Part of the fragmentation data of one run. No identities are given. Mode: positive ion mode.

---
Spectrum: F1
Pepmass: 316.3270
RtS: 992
masses: [70.069, 71.089, 85.106, 88.079, 102.095, 106.090, 261.109, 273.314, 298.320, 316.328]
heights: [25.7, 11.8, 5.6, 100.0, 12.0, 55.4, 5.7, 4.8, 16.0, 74.0]

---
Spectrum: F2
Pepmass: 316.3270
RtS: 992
masses: [70.069, 88.078, 89.084, 102.095, 106.089, 115.964, 272.289, 298.317, 312.830, 316.329]
heights: [26.6, 100.0, 6.0, 12.7, 99.9, 6.5, 7.8, 28.6, 8.8, 90.7]

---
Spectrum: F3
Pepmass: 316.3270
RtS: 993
masses: [70.069, 71.090, 85.102, 88.079, 89.084, 102.095, 106.088, 233.106, 298.319, 316.329]
heights: [42.3, 5.7, 13.9, 100.0, 7.6, 23.6, 77.4, 5.7, 25.4, 70.9]

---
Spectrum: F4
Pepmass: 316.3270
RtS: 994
masses: [70.065, 70.071, 85.104, 88.079, 102.095, 106.089, 236.114, 250.117, 298.322, 316.328]
heights: [16.9, 5.0, 7.0, 79.9, 19.2, 72.3, 5.5, 4.9, 36.2, 100.0]

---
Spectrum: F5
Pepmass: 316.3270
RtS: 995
masses: [70.067, 88.079, 102.096, 106.089, 213.119, 254.286, 298.315, 316.326]
heights: [9.6, 100.0, 11.5, 43.4, 4.5, 4.9, 21.0, 68.1]

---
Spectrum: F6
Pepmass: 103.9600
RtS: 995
masses: [65.043, 66.048, 77.038, 79.050, 80.053, 92.051, 93.060]
heights: [28.6, 39.7, 21.8, 14.3, 27.4, 100.0, 43.3]

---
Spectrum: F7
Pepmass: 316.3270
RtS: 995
masses: [70.067, 85.102, 86.070, 88.080, 102.095, 106.089, 195.064, 298.302, 298.320, 316.328]
heights: [34.9, 11.0, 11.4, 100.0, 20.2, 55.2, 23.9, 9.7, 39.5, 69.8]

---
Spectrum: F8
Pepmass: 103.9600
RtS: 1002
masses: [65.042, 67.052, 77.042, 91.046, 92.052, 93.061]
heights: [67.2, 7.9, 49.3, 7.6, 100.0, 32.7]

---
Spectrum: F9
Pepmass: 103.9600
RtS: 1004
masses: [65.041, 66.049, 67.044, 77.041, 80.059, 91.058, 92.052, 93.061]
heights: [50.6, 11.5, 5.2, 19.1, 8.0, 5.4, 100.0, 21.6]

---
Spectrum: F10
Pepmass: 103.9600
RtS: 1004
masses: [61.935, 65.043, 66.049, 77.042, 79.057, 80.056, 81.075, 92.052, 93.062]
heights: [9.5, 35.7, 9.9, 68.4, 16.0, 8.5, 9.2, 100.0, 45.6]

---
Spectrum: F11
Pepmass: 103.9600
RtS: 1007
masses: [65.041, 67.042, 67.064, 78.037, 79.057, 80.055, 91.056, 92.055, 93.058]
heights: [85.4, 14.6, 13.9, 16.5, 20.3, 15.8, 20.3, 100.0, 56.0]

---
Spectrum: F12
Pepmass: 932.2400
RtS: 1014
masses: [930.238, 932.238]
heights: [3.6, 100.0]

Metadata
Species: Bacillus velezensis and Rhizoctonia solani
Mass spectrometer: Xevo G2 Q-Tof
Preparation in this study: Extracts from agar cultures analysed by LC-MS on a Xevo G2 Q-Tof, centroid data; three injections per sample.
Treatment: co-culture with R. solani
Setting: co-culture zone, B. velezensis side
Study: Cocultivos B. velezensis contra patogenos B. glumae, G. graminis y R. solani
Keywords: coculture
